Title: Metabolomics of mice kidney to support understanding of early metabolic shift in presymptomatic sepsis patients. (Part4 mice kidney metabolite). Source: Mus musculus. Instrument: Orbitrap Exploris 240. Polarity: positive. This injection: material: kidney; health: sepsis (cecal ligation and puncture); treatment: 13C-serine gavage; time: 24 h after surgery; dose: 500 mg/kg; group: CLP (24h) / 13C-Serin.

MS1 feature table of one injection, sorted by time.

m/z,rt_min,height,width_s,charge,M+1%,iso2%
588.835,7.04,2.8e5,3,-,-,-
636.091,7.04,2.4e5,3,-,-,-
737.365,7.04,2.2e5,3,-,-,-
447.264,7.04,1.9e5,3,-,-,-
441.308,7.04,1.8e5,3,-,-,-
99.044,7.04,1.7e5,5,-,-,-
203.121,7.05,9.1e5,3,-,-,-
629.953,7.05,7.4e5,4,-,-,-
630.153,7.05,7.3e5,3,-,-,-
111.117,7.05,7.1e5,3,-,-,-
69.070,7.05,5.6e5,3,-,-,-
786.939,7.05,5.2e5,3,2,143,-
187.090,7.05,5.0e5,3,-,-,-
630.354,7.05,4.4e5,5,-,-,-
741.914,7.05,3.3e5,4,-,-,-
213.110,7.05,3.1e5,3,-,-,-
525.129,7.05,2.5e5,3,3,58,-
158.118,7.05,2.2e5,3,-,-,-
525.295,7.05,1.8e5,3,-,-,-
467.302,7.06,8.2e5,3,-,-,-
677.132,7.06,3.2e5,3,-,-,-
378.239,7.06,3.1e5,5,-,-,-
512.346,7.06,3.0e5,5,-,-,-
793.419,7.06,2.5e5,5,-,-,-
141.091,7.06,2.0e5,7,-,-,-
673.376,7.06,1.8e5,6,-,-,-
311.143,7.07,8.2e5,3,-,-,-
325.222,7.07,6.5e5,5,-,-,-
676.881,7.07,3.9e5,3,-,-,-
697.415,7.07,3.3e5,3,-,-,-
721.567,7.07,3.2e5,3,-,-,-
387.261,7.07,2.8e5,3,-,-,-
676.630,7.07,2.2e5,3,-,-,-
811.121,7.07,1.9e5,3,3,106,-
489.315,7.08,7.5e5,3,-,-,-
789.850,7.08,5.1e5,3,-,-,-
721.233,7.08,5.1e5,4,-,-,-
721.066,7.08,4.0e5,3,3,132,-
789.652,7.08,3.4e5,3,-,-,-
856.454,7.08,3.4e5,3,-,-,-
790.052,7.08,3.3e5,3,-,-,-
865.279,7.08,3.1e5,3,-,-,-
865.479,7.08,3.1e5,3,-,-,-
865.077,7.08,2.9e5,3,-,-,-
790.254,7.08,2.0e5,3,-,-,-
759.421,7.08,1.5e5,3,-,-,-
123.080,7.08,1.5e5,13,-,-,-
846.067,7.10,1.2e6,3,-,-,-
769.335,7.10,1.1e6,3,-,-,-
616.388,7.10,1.1e6,3,3,98,-
845.966,7.10,1.0e6,3,2,67,-
769.243,7.10,9.9e5,3,-,-,-
845.867,7.10,9.4e5,3,2,77,-
769.153,7.10,8.7e5,3,-,-,-
846.167,7.10,8.7e5,3,-,-,-
769.062,7.10,7.7e5,3,-,-,-
769.426,7.10,7.3e5,3,-,-,-
827.433,7.10,7.1e5,3,1,37,-
664.331,7.10,5.9e5,4,2,67,-
769.518,7.10,5.9e5,3,-,-,-
845.768,7.10,5.9e5,3,2,163,-
756.423,7.10,5.6e5,3,2,109,-
769.608,7.10,5.5e5,4,-,-,-
504.616,7.10,5.3e5,3,3,89,-
939.849,7.10,4.3e5,3,-,-,-
723.401,7.10,4.0e5,3,-,-,-
870.468,7.10,4.0e5,3,-,-,-
739.921,7.10,3.9e5,2,-,-,-
705.223,7.10,3.6e5,4,-,-,-
705.308,7.10,3.5e5,3,-,-,-
940.072,7.10,3.3e5,3,-,-,-
705.139,7.10,2.8e5,3,-,-,-
694.888,7.10,2.6e5,3,-,-,-
782.109,7.10,2.1e5,4,3,97,-
143.107,7.10,1.8e5,6,-,-,-
825.213,7.11,1.1e6,3,-,-,-
771.446,7.11,1.0e6,4,2,85,-
824.962,7.11,9.4e5,3,2,73,-
471.258,7.11,9.2e5,3,-,-,-
88.021,7.11,8.7e5,3,-,-,-
511.328,7.11,8.0e5,3,-,-,-
812.942,7.11,7.4e5,3,2,65,-
670.381,7.11,7.1e5,3,-,-,-
350.154,7.11,6.8e5,3,-,-,-
656.172,7.11,6.5e5,3,-,-,-
768.971,7.11,5.8e5,3,-,-,-
705.390,7.11,4.6e5,3,-,-,-
167.107,7.11,3.8e5,34,-,-,-
939.962,7.11,3.7e5,3,-,-,-
769.791,7.11,3.0e5,5,-,-,-
774.237,7.11,2.5e5,5,-,-,-
771.334,7.11,1.9e5,3,-,-,-
838.438,7.12,7.7e5,3,-,-,-
819.963,7.12,7.7e5,3,2,60,-
656.373,7.12,6.8e5,3,-,-,-
784.940,7.12,6.8e5,3,2,61,-
837.974,7.12,6.2e5,3,-,-,-
629.335,7.12,5.9e5,3,-,-,-
752.429,7.12,5.9e5,3,2,141,-
837.725,7.12,5.6e5,3,2,72,-
670.581,7.12,5.6e5,3,-,-,-
838.776,7.12,5.4e5,3,-,-,-
824.713,7.12,5.1e5,3,-,-,-
784.687,7.12,4.1e5,4,2,135,-
544.317,7.12,3.9e5,3,-,-,-
819.717,7.12,3.8e5,3,2,159,-
670.781,7.12,3.8e5,3,-,-,-
796.443,7.12,3.7e5,5,-,-,-
628.832,7.12,3.7e5,3,-,-,-
748.051,7.12,3.5e5,3,3,161,-
629.584,7.12,2.5e5,3,-,-,-
227.128,7.12,2.1e5,7,-,-,-
698.907,7.13,1.1e6,3,2,82,-
517.396,7.13,1.1e6,4,1,33,-
146.117,7.13,9.4e5,4,-,-,-
533.341,7.13,7.7e5,3,2,52,-
629.083,7.13,7.5e5,3,-,-,-
466.274,7.13,6.8e5,3,-,-,-
752.678,7.13,6.7e5,4,2,67,-
86.096,7.13,6.2e5,5,-,-,-
723.766,7.13,4.2e5,3,3,133,-
770.429,7.13,3.8e5,3,-,-,-
297.158,7.13,3.1e5,3,-,-,-
834.943,7.13,2.7e5,7,-,-,-
227.175,7.13,2.2e5,6,-,-,-
821.709,7.14,1.2e6,3,-,-,-
821.460,7.14,1.2e6,3,2,73,-
745.744,7.14,1.1e6,3,3,69,-
821.207,7.14,7.6e5,3,-,-,-
745.579,7.14,6.3e5,3,3,149,-
219.138,7.14,5.8e5,3,-,-,-
301.162,7.14,5.0e5,3,-,-,-
745.410,7.14,4.4e5,4,-,-,-
894.892,7.14,4.2e5,3,-,-,-
429.308,7.14,3.4e5,4,-,-,-
128.107,7.14,1.9e5,3,-,-,-
111.092,7.14,1.6e5,60,-,-,-
116.986,7.14,1.6e5,58,-,-,-
807.454,7.15,1.3e6,3,-,-,-
806.953,7.15,8.1e5,3,1,60,-
555.355,7.15,7.7e5,3,-,-,-
335.134,7.15,4.3e5,3,-,-,-
229.143,7.15,4.3e5,3,-,-,-
169.122,7.15,4.2e5,5,-,-,-
863.981,7.15,3.6e5,3,-,-,-
241.141,7.15,3.5e5,4,-,-,-
750.182,7.15,3.3e5,3,3,140,-
332.197,7.16,9.4e5,3,-,-,-
374.229,7.16,8.7e5,2,-,-,-
750.406,7.16,7.1e5,3,-,-,-
819.266,7.16,6.7e5,3,-,-,-
675.567,7.16,6.6e5,3,-,-,-
688.571,7.16,6.3e5,3,-,-,-
750.295,7.16,6.1e5,3,3,93,-
764.856,7.16,5.9e5,3,-,-,-
756.880,7.16,5.9e5,3,-,-,-
764.633,7.16,5.8e5,3,-,-,-
688.471,7.16,5.5e5,3,-,-,-
819.467,7.16,5.1e5,3,-,-,-
577.367,7.16,5.0e5,3,-,-,-
863.810,7.16,4.8e5,3,-,-,-
688.271,7.16,4.3e5,3,-,-,-
740.554,7.16,3.8e5,3,-,-,-
750.741,7.16,3.8e5,3,-,-,-
917.946,7.16,3.8e5,4,-,-,-
815.705,7.16,3.7e5,3,-,-,-
698.145,7.16,2.8e5,3,-,-,-
688.671,7.16,2.8e5,4,-,-,-
173.117,7.16,1.9e5,4,-,-,-
865.473,7.17,7.4e5,3,3,132,-
764.744,7.17,7.0e5,3,-,-,-
151.112,7.17,5.7e5,5,-,-,-
688.372,7.17,5.4e5,5,-,-,-
358.270,7.17,5.3e5,7,-,-,-
675.466,7.17,5.2e5,3,-,-,-
223.130,7.17,5.1e5,4,-,-,-
107.085,7.17,4.9e5,6,-,-,-
830.455,7.17,3.8e5,4,-,-,-
675.666,7.17,3.6e5,3,-,-,-
675.767,7.17,3.5e5,3,-,-,-
830.558,7.17,3.1e5,3,-,-,-
168.138,7.17,2.7e5,3,-,-,-
455.739,7.17,2.7e5,3,-,-,-
777.195,7.17,2.5e5,4,-,-,-
163.075,7.17,2.2e5,4,-,-,-
81.070,7.17,2.2e5,5,-,-,-
797.649,7.17,2.0e5,5,-,-,-
848.462,7.17,1.8e5,11,-,-,-
754.873,7.17,1.8e5,5,-,-,-
378.239,7.18,9.2e5,3,-,-,-
599.380,7.18,6.4e5,3,-,-,-
684.915,7.18,4.6e5,3,-,-,-
761.420,7.18,3.3e5,5,-,-,-
777.421,7.18,3.0e5,7,-,-,-
830.656,7.18,2.8e5,3,-,-,-
859.959,7.18,2.5e5,3,2,123,-
873.469,7.18,1.8e5,3,-,-,-
842.971,7.19,1.4e6,3,2,82,-
344.255,7.19,1.2e6,3,-,-,-
672.784,7.19,1.1e6,4,-,-,-
